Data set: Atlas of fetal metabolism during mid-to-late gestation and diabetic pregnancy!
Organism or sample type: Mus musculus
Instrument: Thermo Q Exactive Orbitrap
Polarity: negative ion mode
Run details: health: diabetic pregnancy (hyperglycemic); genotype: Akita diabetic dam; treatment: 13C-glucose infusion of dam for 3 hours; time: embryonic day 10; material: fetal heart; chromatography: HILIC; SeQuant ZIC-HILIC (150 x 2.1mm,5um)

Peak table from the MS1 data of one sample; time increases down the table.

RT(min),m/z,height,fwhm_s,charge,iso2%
7.00,242.034,2.5e5,19,-,-
7.00,216.031,2.4e5,19,-,-
7.00,181.028,2.2e5,29,-,-
7.00,96.959,1.1e5,19,-,-
7.00,192.051,7.5e4,16,-,-
7.00,227.951,7.1e4,13,-,-
7.00,360.088,6.3e4,26,-,-
7.00,195.040,5.8e4,19,-,-
7.00,172.040,5.6e4,16,-,-
7.00,318.011,5.5e4,16,-,-
7.00,330.020,4.9e4,13,-,-
7.00,216.087,4.6e4,26,-,-
7.00,229.948,4.2e4,13,-,-
7.00,206.031,3.6e4,22,-,-
7.06,262.987,3.2e5,19,-,-
7.06,263.991,2.6e5,19,1,29
7.06,189.076,2.5e5,29,-,-
7.06,261.993,2.5e5,19,-,-
7.06,197.808,1.8e5,19,-,-
7.06,298.115,1.2e5,28,-,-
7.06,199.805,8.9e4,16,-,-
7.06,134.894,8.5e4,26,-,-
7.06,157.025,6.8e4,16,-,-
7.06,193.002,6.8e4,16,-,-
7.06,98.992,5.1e4,22,-,-
7.06,162.838,4.7e4,29,-,-
7.06,256.050,4.7e4,25,-,-
7.06,369.122,4.5e4,16,-,-
7.11,299.025,2.0e5,25,-,-
7.11,215.118,1.5e5,25,-,-
7.11,201.071,1.4e5,25,-,-
7.11,350.031,1.3e5,16,-,-
7.11,195.811,1.3e5,19,-,-
7.11,403.054,1.1e5,16,-,-
7.11,179.035,1.1e5,25,-,-
7.11,216.051,9.7e4,29,-,-
7.11,195.123,9.0e4,19,-,-
7.11,352.028,8.8e4,16,-,-
7.11,195.043,8.6e4,19,-,-
7.11,96.958,7.7e4,22,-,-
7.11,195.058,7.4e4,19,-,-
7.11,195.079,7.2e4,25,-,-
7.11,96.944,7.1e4,32,-,-
7.11,298.029,6.4e4,22,-,-
7.11,195.015,5.3e4,32,-,-
7.11,503.160,4.2e4,13,-,-
7.11,306.101,3.8e4,16,-,-
7.11,72.992,3.6e4,26,-,-
7.16,103.998,1.5e5,258,-,-
7.16,376.067,1.3e5,22,-,-
7.16,214.951,1.2e5,13,-,-
7.16,375.115,1.1e5,19,-,-
7.16,198.061,8.2e4,28,-,-
7.16,229.083,7.7e4,44,-,-
7.16,161.008,7.7e4,35,-,-
7.16,293.011,7.7e4,22,-,-
7.16,138.019,7.6e4,41,-,-
7.16,215.076,7.5e4,19,-,-
7.16,377.003,7.4e4,19,-,-
7.16,215.047,6.8e4,22,-,-
7.16,215.010,6.0e4,82,-,-
7.16,395.013,5.7e4,13,-,-
7.16,217.019,5.5e4,22,-,-
7.16,427.127,4.9e4,19,-,-
7.16,223.057,4.6e4,25,-,-
7.16,549.176,4.4e4,13,-,-
7.16,225.054,3.6e4,19,-,-
7.16,215.050,3.2e4,16,-,-
7.16,638.175,2.9e4,13,-,-
7.22,256.096,2.7e5,22,-,-
7.22,362.103,1.2e5,28,-,-
7.22,166.038,1.2e5,13,-,-
7.22,347.076,1.0e5,25,-,-
7.22,182.988,8.5e4,32,-,-
7.22,216.994,5.8e4,19,-,-
7.22,226.049,5.2e4,19,-,-
7.22,349.072,3.7e4,13,-,-
7.27,182.020,2.7e5,25,-,-
7.27,143.034,2.5e5,35,-,-
7.27,310.126,1.8e5,19,1,-
7.27,183.963,1.4e5,13,-,-
7.27,389.121,1.4e5,25,-,-
7.27,307.115,1.2e5,28,1,-
7.27,382.104,1.0e5,22,-,-
7.27,282.066,9.0e4,25,-,-
7.27,327.087,8.1e4,22,-,-
7.27,214.991,6.9e4,28,-,-
7.27,217.072,6.5e4,35,-,-
7.27,208.025,6.4e4,19,-,-
7.27,233.031,6.2e4,22,-,-
7.27,309.122,4.2e4,12,-,-
7.27,215.072,4.2e4,22,-,-
7.27,217.064,3.6e4,25,-,-
7.27,417.189,2.7e4,21,-,-
7.32,71.013,3.3e5,38,-,-
7.32,79.956,2.9e5,12,-,-
7.32,335.096,2.4e5,44,1,-
7.32,187.061,2.0e5,28,-,-
7.32,231.099,1.9e5,28,-,-
7.32,138.030,1.8e5,28,-,-
